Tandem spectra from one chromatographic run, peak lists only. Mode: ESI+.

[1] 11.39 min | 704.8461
98.1001=15.4 158.9628=33.8 226.9493=98.5 227.2021=42.4
227.9495=13.2 242.9271=9.8 249.1351=11.3 294.9432=13.0
301.1766=11.8 320.8508=10.1 351.1618=11.8 352.9016=9.6
357.8946=14.2 358.6555=12.5 362.9230=26.5 430.9123=100.0
432.9212=10.8 478.2846=9.8 494.5602=17.4 495.2690=22.1
498.9034=33.8 499.8969=11.8 503.0145=14.2 503.9477=10.3
669.3707=12.7 669.4662=10.8 700.9909=10.1 701.5302=12.3

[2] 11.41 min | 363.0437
105.0684=6.4 158.9630=94.2 184.8893=15.4 225.1905=8.1
226.0842=6.2 226.7550=6.7 226.9499=100.0 227.9534=17.5
228.9556=8.3 239.0592=7.4 252.1717=7.0 252.8714=5.6
294.9238=5.2 319.9171=5.3 321.2996=5.8 360.2374=6.2
360.3187=5.6 361.1351=17.0 361.2294=9.8

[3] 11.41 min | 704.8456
46.0707=8.1 158.9618=34.5 200.9523=8.6 209.1642=11.2
218.9192=7.8 226.9489=100.0 294.9367=9.2 295.0913=8.4
362.9248=16.0 430.9117=27.4 438.5178=8.4 450.3221=7.8
478.3273=7.3 494.5586=12.5 496.2573=9.4 498.9021=23.6
501.9074=8.4 551.3162=9.2 566.8857=17.8 570.3776=7.6
634.8727=15.3 641.7012=7.1 666.2380=8.1 669.5240=7.1
669.6785=7.8 669.9641=18.5 701.4008=7.4 701.4847=8.4

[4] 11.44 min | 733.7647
132.9845=26.2 141.0523=27.5 158.9664=55.6 180.1047=36.2
216.9307=27.5 226.9518=97.5 232.1415=26.9 270.2500=41.3
299.2698=26.9 362.9256=100.0 375.1855=28.7 377.2466=25.6
421.2528=26.2 430.9107=95.0 431.9054=26.2 474.2197=31.9
488.7858=26.2 489.2875=26.9 494.5603=36.2 498.8996=62.5
520.4400=41.3 522.5961=27.5 699.9991=60.0 730.4830=30.0
730.5779=66.9 731.4341=30.6 731.4763=36.9 731.5168=26.2

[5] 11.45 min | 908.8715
158.9598=6.6 220.8817=8.3 226.9498=100.0 227.9594=9.7
285.1274=6.8 362.9231=16.2 430.9123=8.1 457.2719=10.1
498.8994=15.7 522.5956=9.1 532.9743=6.4 589.4667=6.6
634.8798=8.3 660.7850=6.5 663.3058=7.7 702.8546=12.2
770.8439=15.5 771.8468=8.4 777.5071=13.4 778.5206=10.9
817.5503=8.7 832.5737=6.5 885.7972=6.9 904.4274=16.8
905.4358=15.3 905.6301=43.7 906.6365=26.9 906.8170=7.7

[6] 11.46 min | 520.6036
226.2136=5.5 226.9490=5.8 241.8953=3.2 242.2101=6.0
243.2114=3.4 254.2472=3.2 270.2420=100.0 270.3127=9.0
271.2456=14.5 272.2451=4.6 298.2724=85.6 299.2751=18.6
326.3040=9.3 518.3276=6.5 518.5236=4.6 518.5682=3.7
518.8354=5.6 518.9623=3.4

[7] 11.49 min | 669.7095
158.9628=60.6 226.9479=100.0 283.2604=26.6 294.9379=39.9
298.1516=20.2 326.3016=23.2 327.2981=20.7 329.1980=17.7
362.9211=48.8 363.9324=20.7 393.2271=24.6 407.1190=20.7
430.9044=81.8 431.9088=27.6 433.2829=18.2 461.1585=21.7
465.0081=19.7 499.3783=19.2 530.8348=17.7 543.3228=32.0
546.6024=20.2 605.4113=18.2 605.4994=19.2 623.6426=21.2
636.8709=18.2 640.9702=20.2 666.9775=23.2 667.4452=25.1

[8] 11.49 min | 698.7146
100.9165=9.0 152.0812=8.4 158.9620=9.2 200.9522=7.1
226.9495=100.0 227.9501=7.3 237.2135=10.7 254.1123=8.4
294.9412=12.1 362.9268=19.2 363.9462=7.3 396.3268=8.4
430.9107=23.9 490.8064=7.7 492.8717=8.2 498.8997=11.0
552.3630=7.8 566.8857=23.2 614.3402=8.8 623.8514=10.1
634.8812=8.8 665.3904=9.2 693.9999=9.7 695.5441=8.2
696.0117=14.0 696.5176=9.0 697.0069=9.0 697.1252=9.0

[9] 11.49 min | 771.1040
158.9635=35.4 226.9495=100.0 300.1926=8.1 336.2614=8.5
360.9534=8.5 362.2702=10.6 362.9244=23.6 429.4476=8.6
430.9157=26.4 496.3280=10.3 498.8956=24.8 524.8251=8.1
543.3256=9.3 566.8890=28.6 634.8712=23.3 635.8688=8.6
649.5988=8.8 702.8649=19.4 704.6140=83.2 705.4960=7.8
705.6203=53.5 706.6339=13.3 726.6052=9.6 750.5700=9.3
751.5064=9.6 767.5311=13.5 768.5683=9.8 768.6747=15.0

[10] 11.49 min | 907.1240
158.9371=10.1 158.9657=37.4 159.9673=10.7 226.9493=100.0
227.9481=10.1 361.7970=10.3 362.9277=39.3 430.9088=17.7
566.8889=21.8 575.2692=19.5 634.8764=26.3 635.8538=15.8
662.3118=17.5 702.8596=10.5 705.6252=11.5 737.5052=10.9
770.8542=50.0 775.5026=10.1 777.5117=18.1 778.5256=21.0
817.5839=13.6 838.8298=16.5 903.4276=42.4 903.5651=24.3
904.4296=35.4 904.5702=37.2 904.6126=17.3 905.4230=16.0

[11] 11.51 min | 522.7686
170.8296=2.8 186.1877=2.6 226.9492=2.5 268.3004=3.4
270.2408=19.7 270.3134=4.9 271.2458=7.2 298.2728=20.2
299.2758=3.9 320.8648=3.1 326.3032=3.1 354.3327=3.4
388.8431=6.0 448.8709=2.6 480.5132=3.7 514.2556=2.6
519.3358=2.6 520.3193=2.5 520.4339=100.0 520.5784=9.0

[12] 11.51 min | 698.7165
158.9618=19.6 159.9675=10.7 173.1522=11.4 195.9516=10.2
226.9513=100.0 228.9598=12.6 295.1086=12.2 311.2933=18.9
312.2965=11.9 362.9255=28.3 363.9276=12.4 424.0630=10.9
430.9153=80.9 447.2787=11.9 498.8977=21.1 520.4518=9.9
566.8920=22.6 599.4045=10.2 625.4882=11.2 632.4449=10.4
634.6136=11.7 634.8797=11.9 656.6240=11.4 687.4731=11.4
690.5868=10.9 696.0079=10.2 696.5262=21.8 697.0338=10.7

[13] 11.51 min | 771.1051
158.9638=33.9 172.0229=13.7 226.9502=98.9 227.9503=16.3
229.1104=14.8 294.9334=10.4 362.9276=43.8 365.9461=11.7
430.2071=11.2 430.9140=51.8 460.3559=12.1 488.2577=10.4
490.0004=11.0 498.9027=35.0 499.9105=17.0 541.7520=11.7
566.8910=29.7 567.8852=13.2 634.8716=52.0 664.0674=11.2
688.2565=11.5 704.6129=100.0 705.6171=60.8 706.6121=21.8
751.5323=12.8 767.5565=13.7 767.7070=13.0 768.4970=33.3

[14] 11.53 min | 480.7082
145.1009=71.0 225.1937=58.0 226.9494=47.8 230.0994=59.4
242.2788=62.4 254.2840=53.7 299.0804=53.7 320.8791=59.4
355.0765=68.1 379.4682=65.2 401.2388=68.1 405.2106=58.0
408.7834=62.4 411.1202=58.0 413.1522=72.5 413.2736=68.1
414.2693=62.4 435.3155=55.1 439.5105=50.7 452.9021=53.7
462.5032=100.0 477.4881=55.1 478.3669=56.5

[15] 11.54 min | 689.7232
135.0069=42.2 158.9634=68.6 169.0967=37.2 186.1308=33.9
188.1015=33.9 216.9160=56.2 226.9497=59.5 228.2077=36.4
383.1012=36.4 417.2423=31.4 422.9779=35.5 459.4088=32.2
461.2787=33.9 466.3141=31.4 469.3598=33.1 488.8754=37.2
499.3833=31.4 522.0558=31.4 558.3333=32.2 590.6240=40.5
598.3869=33.1 620.4069=38.9 621.4512=32.2 644.1791=31.4
686.4355=100.0 687.4446=33.1 687.5094=54.6 687.5701=62.0

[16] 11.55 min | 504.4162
184.8922=55.0 216.9189=51.3 226.9500=77.5 228.9599=53.8
235.0916=46.2 235.1313=47.5 252.8665=48.8 256.3012=45.0
291.1193=45.0 301.1833=70.0 302.1683=45.0 320.8665=100.0
371.1109=53.8 389.1737=48.8 389.8374=43.8 391.8201=45.0
422.1475=57.5 437.2565=60.0 439.1455=85.1 442.2932=46.2
456.8314=41.3 459.3661=50.0 461.4626=50.0 465.3049=46.2
489.7716=65.0 501.2741=51.3 501.3507=85.1 502.4899=88.8

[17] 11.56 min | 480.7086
146.1357=64.4 167.9084=47.1 224.1108=50.6 226.9501=100.0
235.1280=44.8 243.9481=42.5 256.1657=62.1 264.1056=57.5
281.3428=49.4 281.9005=50.6 307.1800=49.4 320.8716=58.6
343.1344=72.4 349.2025=54.0 351.8625=50.6 362.9386=44.8
371.8853=43.7 385.2290=58.6 416.9726=44.8 418.8705=44.8
419.9096=66.7 420.8929=58.6 430.9170=52.9 441.2951=69.0
447.2364=55.2 462.5100=48.3 462.8909=49.4 477.4094=48.3

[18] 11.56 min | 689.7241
86.9515=36.4 158.9622=31.1 159.9648=31.1 185.1275=41.7
226.9535=31.1 236.1972=29.6 243.1728=44.7 272.2029=32.6
272.9190=34.1 284.8180=30.3 304.1221=30.3 342.1841=34.9
388.8437=30.3 420.7949=29.6 420.8860=28.8 430.9211=31.8
438.5158=33.3 445.4077=35.6 451.2346=28.8 522.5828=38.7
573.4470=34.9 600.4374=30.3 605.2939=30.3 623.7621=33.3
686.4391=56.8 687.2437=33.3 687.4548=100.0 687.5271=40.9

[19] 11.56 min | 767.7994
158.9637=14.9 179.1763=9.5 216.9275=8.7 226.9488=100.0
227.9521=11.4 362.9256=47.3 363.2671=8.7 363.9425=9.6
385.2616=8.7 429.3735=9.8 430.9148=62.0 430.9831=10.6
488.2419=9.6 498.9015=52.5 499.9019=14.9 566.8885=57.3
568.8884=9.1 584.4159=10.4 634.8815=20.8 695.8466=8.9
698.9943=9.5 702.8653=16.4 704.6132=58.9 749.5342=18.0
750.4905=9.1 750.5269=11.8 764.5240=22.6 765.4896=22.0

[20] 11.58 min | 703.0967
158.9633=13.3 164.0730=5.2 226.9506=67.8 291.1969=4.4
294.9360=10.4 360.7794=4.8 362.9247=56.2 363.9330=6.7
430.9156=100.0 431.9181=5.7 460.3041=4.5 494.5663=5.9
498.9000=19.9 566.8942=18.8 567.8962=5.5 603.3921=5.1
633.4554=4.6 634.8856=8.4 669.9741=7.3 673.4246=4.9
698.9925=13.3 699.4891=27.6 699.9931=14.6 700.4825=12.6
700.6031=6.2 701.4103=4.9 701.4936=5.4 701.5706=4.9

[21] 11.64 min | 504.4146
147.1270=61.5 158.9998=69.3 184.9357=53.8 192.1524=56.9
200.9942=63.1 207.1834=60.0 227.0064=60.0 232.9579=60.0
264.3266=55.4 301.2404=63.1 304.9755=56.9 320.9398=61.5
322.9467=55.4 326.3250=100.0 369.2453=92.3 370.2556=63.1
371.2426=60.0 388.9513=69.3 439.3011=84.6 446.3240=53.8
458.0037=69.3 500.0215=55.4 501.4289=60.0 501.4956=75.4
501.6654=63.1 502.4611=90.7 502.5029=83.1 502.6151=55.4

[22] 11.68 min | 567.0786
91.0205=6.2 124.8866=7.0 153.9734=5.9 159.0400=33.5
217.0249=8.4 227.0591=73.0 228.0632=6.9 243.2937=10.5
295.0755=32.8 296.0839=10.8 297.0745=6.6 299.7805=7.8
356.8789=6.6 363.0990=100.0 405.4471=6.6 431.1207=51.3
432.1242=6.1 448.4350=6.2 449.3374=7.6 484.8804=5.9
496.5023=6.1 499.1383=12.5 510.8182=9.8 521.8398=6.9
525.5748=6.2 533.5905=6.4 564.8376=6.1 564.8751=7.3

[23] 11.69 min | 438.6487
146.1884=46.0 149.0978=43.8 153.1373=42.7 159.0379=48.3
188.1362=44.9 227.1417=46.0 251.2589=58.4 301.2262=50.6
357.3228=42.7 369.3758=47.2 371.3391=100.0 372.3514=48.3
389.3468=39.3 406.3052=50.6 432.0483=44.9

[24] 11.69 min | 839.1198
66.0432=6.2 125.1648=6.0 159.0374=11.1 179.0538=6.1
187.1928=7.0 227.0595=100.0 228.0335=7.1 295.0792=10.2
318.3659=7.2 363.0990=11.9 421.0932=5.8 431.1152=28.2
476.4455=6.0 499.1453=12.2 541.4258=7.2 567.1577=28.9
570.6870=5.8 635.1857=8.5 673.2830=5.8 701.8610=7.4
703.2017=25.8 704.9476=14.0 705.8282=6.5 705.9614=11.9
768.3334=7.0 771.2151=20.1 808.8867=6.0 818.4988=7.5

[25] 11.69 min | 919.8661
159.0394=32.7 227.0574=100.0 295.0813=42.5 438.7110=26.7
477.4933=31.2 478.5045=24.8 491.4762=27.1 492.4738=25.2
494.8066=27.8 506.5100=53.4 531.5029=25.6 535.4981=29.3
537.4900=44.0 538.4905=46.6 563.5331=72.9 564.5377=25.2
578.5712=31.2 579.5684=24.8 591.5426=25.9 604.5549=50.4
622.5754=38.7 635.1806=26.7 643.5297=24.8 645.5794=95.8
646.5845=33.1 843.9477=25.9 902.9880=33.9 917.1166=24.8

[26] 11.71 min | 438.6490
176.0938=62.5 181.9417=56.9 184.9827=66.7 227.0506=63.9
235.8600=66.7 278.1772=68.0 301.3156=54.2 305.1215=61.1
371.3439=100.0 372.3493=86.1 406.9113=73.6 425.9388=70.8
428.9098=55.6 436.5201=58.3

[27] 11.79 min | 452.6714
182.0406=84.8 227.0629=76.1 261.1434=84.8 305.0442=97.8
350.3952=80.4 371.3436=100.0 413.4645=63.1 450.6577=87.0
450.7253=76.1

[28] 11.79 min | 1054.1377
134.0571=18.4 159.0377=29.7 166.1484=15.4 183.1918=21.4
217.1885=16.5 227.0589=100.0 295.0822=15.8 328.0404=16.9
363.1028=73.3 431.1255=28.9 478.9803=15.0 499.1364=30.4
531.6826=15.0 567.1544=16.2 597.6034=15.0 629.5336=15.8
632.7789=18.4 645.4386=14.7 647.8737=16.5 679.5343=15.0
710.4008=15.4 925.2927=16.5 964.9083=15.4 965.3493=15.0
975.2817=16.9 977.2468=17.3 983.7910=17.3 1051.5881=20.3

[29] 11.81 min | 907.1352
227.0579=83.1 243.0500=15.4 295.0774=14.0 296.1778=12.4
363.0975=73.8 419.1934=12.4 431.1216=34.9 499.1407=25.8
567.1697=17.2 606.5748=17.0 609.1702=12.0 635.1801=15.2
636.1995=14.6 693.7861=14.0 703.2049=35.7 771.2201=100.0
772.2330=25.8 838.1472=12.2 839.2476=40.7 840.2439=12.0
871.9623=14.2 885.9828=13.8 902.9948=14.0 903.8647=15.4
903.9982=67.3 904.1063=14.0 904.8707=11.6 904.9998=64.5

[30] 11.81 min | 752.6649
119.1435=4.1 159.0394=11.2 214.1857=5.6 227.0609=6.7
332.2414=3.9 353.0760=4.5 363.1021=7.3 436.4806=4.1
498.8212=4.1 526.6945=4.3 568.2087=4.2 642.1132=4.2
693.6794=5.9 694.6793=4.1 695.6882=5.1 696.6755=5.2
703.1964=6.1 709.7227=100.0 710.1339=4.6 710.7244=78.4
710.8422=4.3 711.4648=3.9 711.7225=88.3 712.7240=23.9
713.7257=12.0 737.8408=4.8 749.8948=4.5 750.9421=5.4

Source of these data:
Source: Cyanobacteria
Mass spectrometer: maXis
Preparation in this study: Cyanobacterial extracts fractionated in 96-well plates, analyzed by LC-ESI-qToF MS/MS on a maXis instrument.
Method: LC-ESI-qToF MS/MS, maXis
Title: Cyanobacteria
Repository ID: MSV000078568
